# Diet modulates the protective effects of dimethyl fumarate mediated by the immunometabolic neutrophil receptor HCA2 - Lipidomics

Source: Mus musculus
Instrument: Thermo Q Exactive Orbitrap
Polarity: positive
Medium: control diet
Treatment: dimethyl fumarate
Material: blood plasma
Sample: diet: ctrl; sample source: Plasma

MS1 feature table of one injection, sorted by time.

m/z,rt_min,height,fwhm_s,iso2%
654.640,15.45,5.5e5,12,-
586.593,15.45,4.4e5,12,-
992.711,15.45,3.1e5,12,-
1621.335,15.45,2.9e5,10,-
868.679,15.51,2.7e6,19,16
1107.619,15.51,4.6e5,17,-
669.620,15.51,4.5e5,14,-
890.661,15.51,4.1e5,17,-
893.626,15.51,2.8e5,17,-
820.622,15.51,2.6e5,17,-
988.631,15.51,2.3e5,15,-
948.286,15.51,2.1e5,9,-
903.656,15.55,2.4e6,19,-
971.644,15.55,9.1e5,19,29
905.667,15.55,6.9e5,17,-
920.645,15.55,3.9e5,19,-
1040.634,15.55,3.6e5,15,32
813.608,15.55,2.5e5,13,-
562.520,15.55,2.2e5,9,-
1175.607,15.55,2.1e5,19,-
864.685,15.58,5.7e5,18,-
758.642,15.58,2.2e5,39,-
826.669,15.61,1.9e6,20,10
900.686,15.61,7.2e5,18,-
935.732,15.63,3.9e6,10,19
930.778,15.63,5.7e5,13,25
685.437,15.63,5.2e5,10,-
1079.900,15.63,4.2e5,7,33
861.657,15.63,2.5e5,41,-
1498.939,15.66,7.9e5,11,34
1520.919,15.66,4.6e5,11,35
1515.965,15.66,3.5e5,11,37
794.608,15.66,3.0e5,11,-
827.703,15.72,6.9e6,17,15
842.665,15.72,5.2e6,19,16
849.684,15.72,1.5e6,22,-
688.623,15.72,1.4e6,17,10
666.641,15.72,1.1e6,12,13
593.599,15.72,8.7e5,10,10
615.581,15.72,4.7e5,10,-
917.672,15.72,4.3e5,17,16
789.686,15.76,1.9e6,15,12
972.745,15.76,9.5e5,12,20
864.646,15.76,6.1e5,22,-
811.668,15.76,4.4e5,19,-
946.728,15.76,4.3e5,12,-
752.621,15.76,3.9e5,11,-
992.764,15.76,2.6e5,11,-
932.635,15.76,2.5e5,17,-
985.659,15.76,2.3e5,40,-
1014.746,15.76,2.1e5,10,-
832.665,15.80,9.1e5,11,-
784.624,15.80,6.6e5,13,-
656.597,15.80,6.4e5,10,11
792.672,15.80,2.5e5,29,-
616.605,15.80,2.3e5,12,-
727.484,15.83,3.3e5,27,15
858.639,15.86,4.6e5,14,-
662.606,15.89,1.5e6,10,12
640.625,15.89,1.4e6,10,11
705.502,15.89,6.3e5,27,13
876.718,15.89,4.5e5,18,-
619.603,15.89,3.4e5,12,-
808.622,15.92,1.1e6,13,-
874.669,15.92,1.0e6,23,-
933.716,15.92,5.5e5,11,-
840.683,15.92,3.2e5,21,-
622.614,15.92,2.6e5,13,-
830.605,15.92,2.5e5,15,-
894.698,15.92,2.5e5,23,-
833.710,15.95,1.5e6,13,14
902.700,15.95,1.3e6,16,-
804.648,15.95,8.2e5,16,-
746.606,15.95,7.2e5,18,-
684.650,15.95,5.9e5,11,-
846.706,15.95,4.8e5,10,-
855.693,15.95,4.8e5,13,-
801.748,15.95,4.7e5,14,-
830.662,15.95,4.3e5,24,-
924.682,15.95,2.7e5,13,-
883.697,15.95,2.4e5,10,-
891.654,16.00,6.1e6,16,15
959.642,16.00,2.1e6,16,16
1027.629,16.00,1.4e6,16,17
1624.342,16.00,1.0e6,10,56
1095.617,16.00,1.0e6,17,18
908.644,16.00,9.7e5,16,15
881.625,16.00,6.9e5,16,35
905.669,16.00,6.5e5,16,-
839.638,16.00,5.9e5,11,20
1163.605,16.00,5.2e5,17,20
796.623,16.00,5.1e5,11,-
976.631,16.00,4.6e5,14,-
1224.504,16.00,4.5e5,7,-
1041.645,16.00,4.2e5,16,-
824.168,16.00,3.5e5,10,-
1109.633,16.00,3.5e5,16,-
1602.358,16.00,3.4e5,7,-
764.592,16.00,3.4e5,13,-
630.580,16.00,3.2e5,13,-
949.612,16.00,3.2e5,17,43
1177.620,16.00,3.0e5,16,-
1044.620,16.00,3.0e5,16,-
1225.009,16.00,2.9e5,10,-
1017.599,16.00,2.4e5,17,57
1112.606,16.00,2.3e5,14,-
860.733,16.00,2.1e5,10,-
783.674,16.00,2.1e5,13,-
1258.501,16.00,2.1e5,9,-
1716.383,16.00,2.0e5,10,-
832.620,16.05,9.1e5,21,-
948.742,16.05,4.9e5,10,-
973.657,16.05,4.0e5,17,-
1231.593,16.05,3.0e5,19,-
517.461,16.05,2.6e5,7,-
771.612,16.05,2.5e5,17,-
1085.585,16.05,2.2e5,16,-
860.651,16.08,3.0e5,19,-
829.266,16.10,6.3e5,9,86
898.666,16.13,2.4e5,21,-
876.684,16.15,1.6e6,22,-
669.619,16.17,5.3e5,18,-
833.624,16.17,4.5e5,18,-
915.706,16.20,3.5e6,12,-
810.638,16.20,2.9e6,11,15
889.691,16.20,1.1e6,14,-
875.713,16.20,1.1e6,28,-
910.754,16.20,7.8e5,12,-
854.602,16.20,5.4e5,12,-
931.679,16.20,3.3e5,31,-
952.774,16.20,3.1e5,14,-
772.621,16.20,2.7e5,12,-
884.737,16.20,2.5e5,11,-
887.675,16.20,2.1e5,14,-
922.589,16.20,2.1e5,11,-
820.665,16.23,1.0e7,11,15
780.673,16.23,3.1e6,11,14
798.684,16.23,2.8e6,11,13
618.619,16.23,1.5e6,11,10
834.638,16.23,1.3e6,15,26
429.373,16.23,3.8e5,12,-
856.620,16.23,3.1e5,15,-
888.649,16.23,2.3e5,10,-
600.609,16.23,2.2e5,10,-
619.528,16.27,1.3e6,10,7
850.668,16.27,1.0e6,19,-
671.560,16.27,9.7e5,10,17
909.716,16.27,9.3e5,11,-
758.607,16.27,7.1e5,14,-
830.708,16.27,5.9e5,10,-
668.656,16.27,5.5e5,10,-
599.503,16.27,5.3e5,11,-
656.597,16.27,5.0e5,10,-
625.518,16.27,3.5e5,10,-
631.567,16.27,2.6e5,10,-
666.604,16.27,2.5e5,10,-
616.604,16.27,2.1e5,10,-
880.677,16.31,6.3e5,15,30
849.690,16.31,3.0e5,19,-
640.589,16.31,2.4e5,12,-
645.544,16.33,1.8e6,12,23
605.551,16.33,3.9e5,10,-
776.654,16.36,1.3e6,23,14
900.683,16.36,3.2e5,22,-
863.673,16.36,2.4e5,25,-
878.700,16.40,2.6e6,22,12
577.518,16.40,3.3e5,11,-
980.280,16.42,2.4e6,9,85
808.622,16.42,1.7e6,11,-
913.691,16.42,1.3e6,15,-
576.536,16.42,1.1e6,9,9
581.491,16.42,4.8e5,8,-
830.604,16.42,4.3e5,13,-
603.534,16.42,3.6e5,11,-
852.588,16.42,3.1e5,11,-
597.465,16.42,2.7e5,9,-
786.638,16.42,2.2e5,15,-
908.736,16.46,7.3e5,11,-
825.653,16.46,3.1e5,17,-
734.607,16.46,3.0e5,14,-
974.753,16.46,2.3e5,11,-
802.666,16.49,4.3e6,18,15
836.652,16.49,9.4e5,13,-
941.722,16.49,2.8e5,19,-
706.682,16.49,2.3e5,10,-
858.635,16.49,2.0e5,17,-
648.629,16.52,5.2e6,10,11
1318.234,16.52,2.0e6,8,46
841.717,16.52,1.4e6,17,17
612.608,16.52,1.2e6,10,9
686.585,16.52,6.6e5,12,15
1022.758,16.52,6.2e5,12,-
707.679,16.52,3.0e5,10,-
863.702,16.52,2.5e5,11,-
760.621,16.55,2.4e6,11,12
856.676,16.55,1.5e6,20,18
803.700,16.55,9.8e5,15,13
619.603,16.55,7.9e5,11,14
782.604,16.55,7.0e5,11,-
804.586,16.55,4.7e5,11,-
